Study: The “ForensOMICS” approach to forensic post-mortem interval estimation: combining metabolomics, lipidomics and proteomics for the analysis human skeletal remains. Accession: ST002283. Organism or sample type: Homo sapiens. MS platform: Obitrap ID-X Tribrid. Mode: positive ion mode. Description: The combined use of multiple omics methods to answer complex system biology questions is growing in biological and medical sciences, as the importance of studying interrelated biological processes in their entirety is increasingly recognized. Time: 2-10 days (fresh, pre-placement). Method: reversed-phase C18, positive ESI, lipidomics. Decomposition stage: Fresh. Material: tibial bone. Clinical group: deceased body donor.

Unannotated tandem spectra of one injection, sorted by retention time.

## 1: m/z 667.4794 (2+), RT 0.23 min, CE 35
strong (>30%): 173.4545 173.4640
medium (5-30%): 131.8781 133.0857 134.0890 144.0737 148.3029 177.1122 178.1156 186.5423 190.8063 196.2197 221.1384 247.6225 440.7992 470.2138 629.0557 1151.2412 1205.1460

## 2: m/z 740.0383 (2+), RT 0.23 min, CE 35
strong (>30%): 173.4629
medium (5-30%): 133.1394 159.1613 171.8643 173.4530 184.0448 189.0821 234.6811 333.7747 386.7153 486.0837 791.6811 1019.1710 1433.0090 1434.0172

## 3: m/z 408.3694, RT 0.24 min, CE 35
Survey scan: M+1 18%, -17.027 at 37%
strong (>30%): 89.0597 103.9741 123.8887 195.1227 196.1265 258.9364 277.8473 351.1843

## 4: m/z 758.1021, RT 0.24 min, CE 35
strong (>30%): 89.0596 95.1019 99.9359 126.0949 128.8658 192.0762 249.2362 312.0553 393.6942 438.7148 438.7506 464.3206 583.1728

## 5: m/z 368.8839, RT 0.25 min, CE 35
strong (>30%): 164.9204 300.8347 318.8461
medium (5-30%): 92.9907 232.9083 288.1689 304.3253

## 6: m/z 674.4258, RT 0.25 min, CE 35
strong (>30%): 89.0596 133.0858 592.0714
medium (5-30%): 303.8972

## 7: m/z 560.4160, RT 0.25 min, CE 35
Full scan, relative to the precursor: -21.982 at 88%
strong (>30%): 98.0192 248.9362 357.9860 415.2117 500.9675

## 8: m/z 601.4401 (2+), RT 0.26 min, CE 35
strong (>30%): 133.0858 147.3526 147.3623 173.4587 177.1122
medium (5-30%): 113.8600 147.3234 147.3346 147.3424 147.3724 147.3818 147.4369 150.9088 151.3956 176.0549 203.3541 220.8156 271.3732 280.8326 282.3860 301.4324 321.4350 364.2907 496.0551 562.1402 866.6182 909.3374 1071.0460 1094.1483

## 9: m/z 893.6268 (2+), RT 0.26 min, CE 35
strong (>30%): 173.4603
medium (5-30%): 171.3908 208.2244 226.4269 232.3478 237.7458 290.7708 309.9029 325.2183 361.6728 365.4652 426.9842 503.0121 743.8868 1003.2825 1130.2770 1784.3501

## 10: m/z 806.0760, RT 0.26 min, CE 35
strong (>30%): 89.0597 133.0858 161.1543 179.8652 364.0134 444.4348 543.6768 547.6895 713.3444 755.8607
medium (5-30%): 108.0671

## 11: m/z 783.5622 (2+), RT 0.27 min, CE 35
strong (>30%): 147.3382 147.3481 147.3577 147.3687 173.4560 173.4656 1343.5428 1417.7197
medium (5-30%): 147.3782 147.3882 148.4606 343.9393 528.7387 549.2947 611.4825 1205.9698 1325.6693

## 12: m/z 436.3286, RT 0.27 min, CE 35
strong (>30%): 87.0441 89.0596 104.9195 109.1480 119.0322 123.0208 141.9821 143.9909 164.9205 189.0527 195.1228 305.9357 318.8460 340.8378 368.8224 390.8148
medium (5-30%): 145.8337

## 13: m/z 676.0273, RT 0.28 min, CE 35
strong (>30%): 87.0181 89.0598 95.1264 101.0451 106.8485 133.0857 174.0482 177.1125 183.8556 204.0126 221.7635 358.7181 456.2332

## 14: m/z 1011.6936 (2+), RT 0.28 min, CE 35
strong (>30%): 173.4631
medium (5-30%): 161.9163 176.0361 183.8385 191.2340 210.1358 247.6380 271.4037 293.7927 296.7803 315.7548 361.0009 633.3254 638.8989 812.2672 886.6640 976.4440 1248.7800 1604.7834

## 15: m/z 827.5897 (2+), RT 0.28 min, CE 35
strong (>30%): 173.4576
medium (5-30%): 139.9347 143.2794 173.4673 181.8675 189.9744 209.9314 211.5027 266.5786 280.5490 379.0268 655.8192 995.4238 1052.3856 1059.2128 1446.9214

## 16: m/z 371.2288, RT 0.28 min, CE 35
strong (>30%): 89.0598 101.0597 129.0547 131.0376 147.0651 292.9645 301.7502 331.1922

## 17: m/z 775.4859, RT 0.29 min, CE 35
strong (>30%): 87.0440 88.1173 89.0595 93.9284 100.0608 112.1417 128.8893 133.0859 146.8964 182.8358 362.2748 437.3787 454.2962
medium (5-30%): 89.1097

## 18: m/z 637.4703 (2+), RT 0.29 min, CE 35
strong (>30%): 173.4576 173.4672
medium (5-30%): 125.2012 129.4719 133.0858 164.1443 224.9922 229.2549 332.0619 342.3167 390.2424 436.2398 490.5297 610.0331 686.3574 732.1553 776.9180 1163.1251 1233.8242

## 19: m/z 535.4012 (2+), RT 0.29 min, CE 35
strong (>30%): 133.0859 173.4545 173.4640
medium (5-30%): 108.6893 111.6406 115.7832 115.8819 124.6908 127.0315 129.2948 142.3856 151.0330 176.5625 177.1121 199.1257 210.0180 221.1381 227.5940 232.3665 235.1847 246.5487 258.1536 274.7164 427.3654 484.8378 557.3792 697.4360
weak (<5%): 102.6071 107.8486

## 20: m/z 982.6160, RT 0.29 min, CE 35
strong (>30%): 119.0854 240.2284 334.0428 664.3341 779.0615

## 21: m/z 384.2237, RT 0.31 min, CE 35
strong (>30%): 88.9178 103.0389 115.0758 117.0911 118.1480 175.1328 336.3855

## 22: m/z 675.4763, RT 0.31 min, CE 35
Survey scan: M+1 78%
strong (>30%): 89.0596 103.8877 133.0858 145.1530 331.6887 379.2044 457.1906 528.7288

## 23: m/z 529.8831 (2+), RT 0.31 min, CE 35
strong (>30%): 147.3539 147.3639 173.4549 173.4642
medium (5-30%): 104.4589 117.9048 122.2860 126.9025 127.2942 133.0859 135.0897 147.3440 147.3741 147.3840 147.3929 150.6365 151.6920 157.6715 165.5013 301.6461 325.0354 330.9951 335.8165 573.4942 744.8639

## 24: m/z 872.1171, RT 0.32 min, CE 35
strong (>30%): 92.0302 97.9328 129.9238 161.0393 185.0013 238.0644 399.0761 403.6840 596.3851

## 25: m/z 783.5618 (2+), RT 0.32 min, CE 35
strong (>30%): 173.4617
medium (5-30%): 133.0860 138.9541 141.9054 191.9264 252.4627 285.1618 373.6414 441.5245

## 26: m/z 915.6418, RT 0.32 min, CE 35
strong (>30%): 104.9016 108.9562 111.0086 136.9619 195.9035 320.0360 370.0148 537.1583 538.5718 817.9431

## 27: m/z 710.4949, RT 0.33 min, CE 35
strong (>30%): 89.0603 177.1133 193.9913 201.8324 219.1611 229.1815 302.8699 331.8119 341.9993 389.1965 547.8394
medium (5-30%): 348.2280

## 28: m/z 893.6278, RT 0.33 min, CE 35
strong (>30%): 99.1026 104.9034 107.0275 110.0822 178.0596 272.1473 422.5049 489.3907 604.2591

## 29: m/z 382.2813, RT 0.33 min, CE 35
strong (>30%): 115.0754 164.9205
medium (5-30%): 117.1176 201.1726 249.1088

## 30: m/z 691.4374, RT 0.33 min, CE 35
strong (>30%): 85.0536 89.0595 102.1221 106.0431 160.1258 177.1123 250.7740 343.4007 582.7949 647.3992

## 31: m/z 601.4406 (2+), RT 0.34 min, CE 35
strong (>30%): 133.0858 173.4593
medium (5-30%): 112.9016 116.5514 117.0912 121.7401 125.2423 134.0893 138.7559 141.5809 149.9204 150.8352 152.3926 177.1123 239.1516 275.8245 829.5035 882.6353

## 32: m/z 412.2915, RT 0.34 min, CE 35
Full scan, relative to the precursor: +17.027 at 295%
strong (>30%): 87.0439 194.0255 309.3512 339.3096

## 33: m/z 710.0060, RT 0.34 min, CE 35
strong (>30%): 89.0602 386.8302 495.2678 552.3319 664.4604
medium (5-30%): 166.1572 267.1497 375.8061 419.8048 447.7110 496.2758 644.7914 674.0182

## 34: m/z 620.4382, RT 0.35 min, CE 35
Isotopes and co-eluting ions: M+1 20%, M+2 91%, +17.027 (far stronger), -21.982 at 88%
strong (>30%): 89.0597 133.0858 603.4114 620.4417
medium (5-30%): 100.8932 111.8396 177.1125 215.0492 233.1901 307.0204

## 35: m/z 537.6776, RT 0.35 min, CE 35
strong (>30%): 77.9523 89.0596 113.0188 177.1124 232.1876 256.9950 264.2280 336.0529 341.8430 348.2500 423.4771
medium (5-30%): 95.0154

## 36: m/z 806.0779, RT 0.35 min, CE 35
strong (>30%): 89.0596 133.0860 151.0948 177.1119 205.8398 256.2474 263.0814 347.3575 375.7317 496.8514 795.5695
medium (5-30%): 101.0702 117.0914 159.0459 160.1671

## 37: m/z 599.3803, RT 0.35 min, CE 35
strong (>30%): 79.8813 89.0596 133.0860 489.9727
medium (5-30%): 116.1443 425.4214 428.3172

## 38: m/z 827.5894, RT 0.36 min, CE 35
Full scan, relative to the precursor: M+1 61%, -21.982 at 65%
strong (>30%): 90.0536 108.1275 110.0926 111.9583 113.0927 119.0522 129.1473 142.8449 221.1013 224.8441 271.1675 370.8963 448.7074 507.4760 531.9237 689.9314

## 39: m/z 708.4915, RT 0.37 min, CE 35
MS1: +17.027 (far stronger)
strong (>30%): 89.0600 383.1444 439.2074 495.2714 663.4591 708.4979
medium (5-30%): 83.0968 86.8967 133.0867 277.2172 368.0229 393.4298 454.8208 490.9866 493.7045 551.3297 607.3939 630.7814

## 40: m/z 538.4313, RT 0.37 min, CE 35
strong (>30%): 89.0595 133.0859 170.8026 211.0943 247.2425 291.8197 316.1277
